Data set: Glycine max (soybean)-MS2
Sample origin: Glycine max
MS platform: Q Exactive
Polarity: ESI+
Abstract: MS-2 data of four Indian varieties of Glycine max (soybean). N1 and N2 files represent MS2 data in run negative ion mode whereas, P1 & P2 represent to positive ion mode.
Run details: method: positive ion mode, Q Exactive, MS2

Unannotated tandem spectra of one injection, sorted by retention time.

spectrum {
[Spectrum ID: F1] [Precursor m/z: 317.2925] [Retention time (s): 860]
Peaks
88.0762[8]
102.0917[5]
256.2632[100]
257.2665[10]
300.2892[8]
}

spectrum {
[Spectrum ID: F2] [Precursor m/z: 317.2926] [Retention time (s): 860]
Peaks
88.0761[8]
102.0917[5]
256.2631[100]
257.2664[9]
300.2892[9]
}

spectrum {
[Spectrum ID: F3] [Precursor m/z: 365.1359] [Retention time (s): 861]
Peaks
67.0548[16]
69.0705[22]
81.0704[32]
93.0703[23]
95.0859[40]
107.0858[28]
109.1015[27]
121.1014[24]
133.1010[27]
135.1169[19]
147.1165[19]
149.1324[18]
159.1167[25]
161.1324[20]
163.1479[17]
201.1640[19]
257.2665[21]
291.1946[21]
301.2928[67]
306.2420[18]
363.2141[80]
363.3306[100]
}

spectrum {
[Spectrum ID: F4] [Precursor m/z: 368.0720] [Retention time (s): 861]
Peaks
67.0549[66]
69.0705[53]
71.0862[53]
79.0548[44]
81.0704[100]
83.0860[37]
93.0703[64]
95.0860[88]
97.1016[49]
105.0701[55]
107.0858[84]
109.1015[75]
119.0857[50]
121.1014[60]
125.0962[50]
133.1012[60]
135.1168[44]
147.1168[54]
161.1326[34]
293.2104[50]
306.2427[49]
366.3232[54]
}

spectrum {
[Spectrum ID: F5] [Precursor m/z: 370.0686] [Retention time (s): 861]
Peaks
57.0706[13]
67.0549[25]
69.0705[17]
71.0862[28]
73.0474[36]
81.0704[35]
83.0861[17]
86.0969[15]
91.0580[100]
93.0704[24]
95.0859[36]
97.1015[16]
105.0701[15]
107.0859[23]
109.1014[29]
121.0649[18]
121.1014[23]
133.1011[18]
135.1168[18]
147.1167[21]
268.2629[18]
285.0092[69]
}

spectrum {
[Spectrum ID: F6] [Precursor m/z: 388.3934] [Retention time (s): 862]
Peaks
57.0706[4]
67.0549[3]
71.0497[4]
81.0704[4]
83.0497[7]
93.0703[4]
95.0860[4]
101.0601[3]
105.0702[100]
106.0735[11]
107.0856[3]
109.1016[3]
130.0500[4]
148.0602[5]
175.0154[21]
184.0733[4]
214.1588[17]
215.1618[3]
231.0782[4]
275.0677[7]
331.1303[22]
332.1334[6]
}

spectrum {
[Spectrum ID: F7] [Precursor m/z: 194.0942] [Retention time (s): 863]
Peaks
67.0549[58]
69.0705[19]
79.0548[33]
81.0341[38]
81.0704[100]
83.0497[19]
83.0861[18]
91.0546[30]
93.0703[70]
95.0496[59]
95.0859[51]
97.0651[20]
107.0859[38]
117.0701[19]
121.1013[24]
131.0858[20]
133.1012[52]
135.1168[65]
149.1325[35]
159.1167[31]
167.0702[81]
177.1274[24]
}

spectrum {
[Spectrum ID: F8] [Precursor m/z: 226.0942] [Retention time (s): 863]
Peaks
59.0318[28]
61.0111[21]
67.0549[17]
69.0705[20]
73.0474[29]
75.0266[39]
77.0423[94]
79.0215[30]
81.0704[19]
83.0861[20]
91.0579[100]
93.0370[92]
93.0703[13]
95.0859[16]
97.1016[19]
100.0580[14]
105.0735[30]
143.0854[18]
157.1011[17]
171.1166[21]
185.1323[21]
186.2215[16]
}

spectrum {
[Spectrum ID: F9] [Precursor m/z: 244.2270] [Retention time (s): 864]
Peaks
58.0658[59]
71.0861[45]
75.0266[45]
76.0762[88]
77.0423[42]
81.0704[46]
91.0582[53]
95.0859[58]
107.0859[43]
109.1014[45]
121.1014[50]
133.1011[57]
135.1169[48]
147.1167[51]
159.1170[55]
161.1325[52]
167.9935[66]
173.1325[64]
187.1481[81]
197.9499[100]
226.2527[50]
227.1793[55]
}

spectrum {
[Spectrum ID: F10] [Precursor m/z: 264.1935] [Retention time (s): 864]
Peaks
67.0549[54]
69.0705[27]
79.0548[18]
81.0341[17]
81.0704[86]
83.0861[24]
93.0704[36]
95.0496[18]
95.0859[100]
107.0858[38]
109.1014[74]
119.0857[21]
121.1013[42]
123.1169[33]
133.1013[21]
135.1169[28]
147.1167[18]
149.1324[17]
190.0862[34]
219.1250[18]
262.1435[33]
262.2527[20]
}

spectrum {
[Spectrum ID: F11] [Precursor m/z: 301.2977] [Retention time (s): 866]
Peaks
88.0762[16]
95.0859[6]
109.1015[23]
121.1013[9]
123.1169[8]
133.1012[20]
134.0813[6]
135.1169[8]
145.1011[8]
147.1168[15]
159.1168[8]
161.1324[8]
173.1325[11]
185.1325[6]
193.1222[7]
199.1482[14]
242.2478[6]
255.2105[100]
256.2146[23]
256.2631[60]
257.2666[6]
283.2053[12]
}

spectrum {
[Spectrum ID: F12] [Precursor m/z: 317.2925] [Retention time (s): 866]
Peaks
88.0761[9]
102.0916[5]
256.2631[100]
257.2664[10]
300.2893[9]
}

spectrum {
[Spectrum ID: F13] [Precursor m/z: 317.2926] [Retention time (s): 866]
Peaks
88.0761[9]
102.0917[5]
256.2632[100]
257.2665[9]
300.2892[8]
}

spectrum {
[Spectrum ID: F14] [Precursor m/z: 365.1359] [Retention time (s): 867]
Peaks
67.0548[27]
69.0705[28]
81.0704[39]
93.0703[24]
95.0859[48]
107.0857[33]
109.1014[36]
121.1014[28]
133.1011[37]
135.1169[21]
147.1168[25]
149.1324[23]
159.1167[26]
161.1326[23]
201.1632[21]
257.2665[21]
291.1960[22]
293.2107[30]
301.2924[65]
306.2423[28]
363.2137[78]
363.3302[100]
}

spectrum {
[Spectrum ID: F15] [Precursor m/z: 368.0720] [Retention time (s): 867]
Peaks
67.0549[48]
69.0705[46]
71.0862[61]
79.0548[26]
81.0704[63]
83.0860[29]
93.0703[42]
95.0860[51]
97.1016[37]
99.0808[36]
105.0700[23]
107.0858[47]
109.1014[45]
119.0857[24]
121.1013[36]
125.0962[34]
133.1012[36]
147.1168[30]
293.2108[100]
294.2144[25]
306.2427[26]
366.3241[26]
}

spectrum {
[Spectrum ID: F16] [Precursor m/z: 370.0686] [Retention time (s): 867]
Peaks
67.0549[20]
69.0705[16]
71.0862[21]
73.0474[37]
81.0704[28]
83.0861[13]
86.0969[14]
91.0579[100]
93.0704[17]
95.0860[29]
97.1016[13]
105.0701[13]
107.0857[21]
109.1016[26]
121.1013[18]
133.1010[13]
135.1168[13]
147.1167[15]
161.1328[13]
268.2635[15]
285.0095[71]
299.0614[12]
}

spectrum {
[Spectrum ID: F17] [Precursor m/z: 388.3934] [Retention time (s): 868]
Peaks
57.0706[7]
67.0549[7]
81.0704[11]
83.0497[10]
88.0762[10]
93.0704[8]
95.0860[10]
105.0702[100]
106.0737[10]
107.0857[8]
109.1013[8]
130.0501[9]
133.1010[7]
148.0603[7]
174.1272[8]
175.0154[24]
184.0733[16]
214.1589[49]
215.1618[9]
275.0674[7]
331.1293[26]
332.1350[7]
}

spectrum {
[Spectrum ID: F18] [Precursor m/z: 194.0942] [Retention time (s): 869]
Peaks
67.0549[40]
69.0705[14]
79.0548[23]
81.0340[27]
81.0704[69]
83.0497[17]
91.0546[18]
93.0703[49]
95.0495[69]
95.0859[34]
97.0652[14]
107.0858[23]
117.0701[14]
121.1013[13]
131.0855[13]
133.1012[29]
135.1168[39]
149.0597[22]
149.1324[24]
159.1167[21]
167.0702[100]
177.1273[17]
}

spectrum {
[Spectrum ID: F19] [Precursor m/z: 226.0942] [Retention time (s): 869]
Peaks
59.0318[32]
61.0111[24]
67.0549[13]
69.0705[17]
73.0474[34]
75.0266[44]
77.0423[93]
79.0215[27]
81.0704[17]
83.0860[17]
91.0578[100]
93.0370[86]
93.0703[9]
95.0859[14]
97.1015[18]
100.0580[13]
105.0735[30]
107.0858[9]
143.0854[10]
157.1011[9]
171.1167[11]
185.1324[11]
}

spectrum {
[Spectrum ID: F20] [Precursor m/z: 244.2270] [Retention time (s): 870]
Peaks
58.0658[53]
59.0318[61]
73.0474[68]
75.0267[73]
76.0763[77]
77.0423[74]
81.0705[57]
91.0583[88]
93.0371[67]
95.0861[61]
107.0858[56]
121.1013[66]
133.1012[66]
135.1167[66]
147.1167[66]
159.1170[70]
161.1326[74]
167.9936[57]
173.1327[67]
187.1482[100]
197.9500[89]
226.2524[53]
}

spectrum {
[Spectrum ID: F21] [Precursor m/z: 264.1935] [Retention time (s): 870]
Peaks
57.0706[19]
67.0549[57]
69.0705[29]
79.0548[23]
81.0704[87]
83.0861[24]
93.0704[47]
95.0859[100]
97.1015[16]
105.0699[16]
107.0859[43]
109.1015[70]
119.0857[23]
121.1014[46]
123.1169[32]
133.1012[24]
135.1169[38]
147.1168[20]
149.1326[20]
190.0862[24]
245.2264[18]
262.2526[21]
}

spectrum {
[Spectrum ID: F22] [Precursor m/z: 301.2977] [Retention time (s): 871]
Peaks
88.0762[20]
95.0860[8]
109.1015[28]
121.1014[9]
123.1170[13]
131.0856[9]
133.1012[22]
134.0811[8]
135.1169[10]
145.1011[12]
147.1168[15]
159.1167[9]
161.1326[8]
171.0139[8]
173.1325[13]
199.1483[15]
237.0971[8]
242.2477[16]
255.2105[100]
256.2146[22]
256.2631[49]
283.2056[10]
}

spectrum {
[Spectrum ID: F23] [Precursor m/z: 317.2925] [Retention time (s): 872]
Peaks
70.0658[2]
88.0762[9]
102.0917[5]
256.2632[100]
257.2665[9]
300.2893[8]
}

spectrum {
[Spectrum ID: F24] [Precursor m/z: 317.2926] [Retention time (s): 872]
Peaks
70.0657[2]
88.0762[9]
102.0917[5]
256.2632[100]
257.2666[10]
300.2895[8]
}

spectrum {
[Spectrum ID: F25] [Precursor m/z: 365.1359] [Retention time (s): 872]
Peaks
67.0548[30]
69.0705[34]
81.0704[54]
93.0703[32]
95.0859[60]
107.0859[42]
109.1015[42]
119.0858[23]
121.1012[31]
133.1012[34]
135.1170[23]
147.1166[25]
149.1325[24]
159.1169[25]
161.1325[23]
179.1430[40]
293.2106[34]
301.2924[63]
306.2421[35]
307.2646[26]
363.2143[63]
363.3304[100]
}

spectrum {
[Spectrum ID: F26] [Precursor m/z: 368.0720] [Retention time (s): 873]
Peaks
67.0549[51]
69.0705[54]
71.0862[57]
79.0547[27]
81.0704[76]
83.0860[34]
93.0703[47]
95.0859[67]
97.1015[37]
99.0808[42]
105.0701[30]
107.0859[53]
109.1015[54]
119.0857[32]
121.1014[41]
125.0962[30]
133.1012[40]
135.1168[26]
147.1168[33]
293.2108[100]
306.2422[28]
307.2661[29]
}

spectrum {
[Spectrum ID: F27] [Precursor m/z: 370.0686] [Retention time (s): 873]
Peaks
67.0550[17]
71.0862[18]
73.0474[36]
81.0705[24]
83.0861[12]
86.0970[12]
91.0580[100]
93.0704[12]
95.0860[26]
97.1016[13]
107.0858[16]
109.1015[22]
114.0734[11]
121.1013[13]
133.1012[12]
147.1166[12]
268.2628[18]
285.0095[68]
299.0610[12]
324.3260[11]
331.1883[19]
368.4254[12]
}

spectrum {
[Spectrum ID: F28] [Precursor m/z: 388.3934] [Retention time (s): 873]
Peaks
57.0706[13]
67.0548[12]
69.0705[13]
70.0657[26]
71.0863[13]
81.0704[21]
93.0703[16]
95.0860[24]
105.0702[93]
107.0860[15]
109.1015[18]
115.0868[89]
119.0858[12]
121.1012[14]
133.1012[12]
174.1281[16]
175.0154[30]
184.0735[31]
214.1589[100]
215.1622[17]
331.1284[26]
388.3939[14]
}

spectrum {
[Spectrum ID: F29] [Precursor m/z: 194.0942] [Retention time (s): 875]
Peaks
67.0549[3]
81.0704[4]
93.0704[4]
95.0496[60]
95.0859[2]
121.0285[4]
123.0806[11]
135.1168[3]
139.0389[3]
149.0597[21]
167.0702[100]
168.0736[5]
}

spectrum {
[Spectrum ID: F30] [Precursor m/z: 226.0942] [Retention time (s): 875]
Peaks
59.0318[36]
61.0111[23]
67.0549[12]
69.0705[20]
73.0474[35]
75.0266[45]
77.0423[97]
79.0215[29]
81.0704[17]
83.0860[17]
91.0579[100]
93.0370[90]
93.0702[10]
95.0163[9]
95.0859[17]
97.1015[17]
100.0580[13]
105.0735[30]
109.1014[11]
114.0734[9]
116.0528[9]
119.0889[9]
}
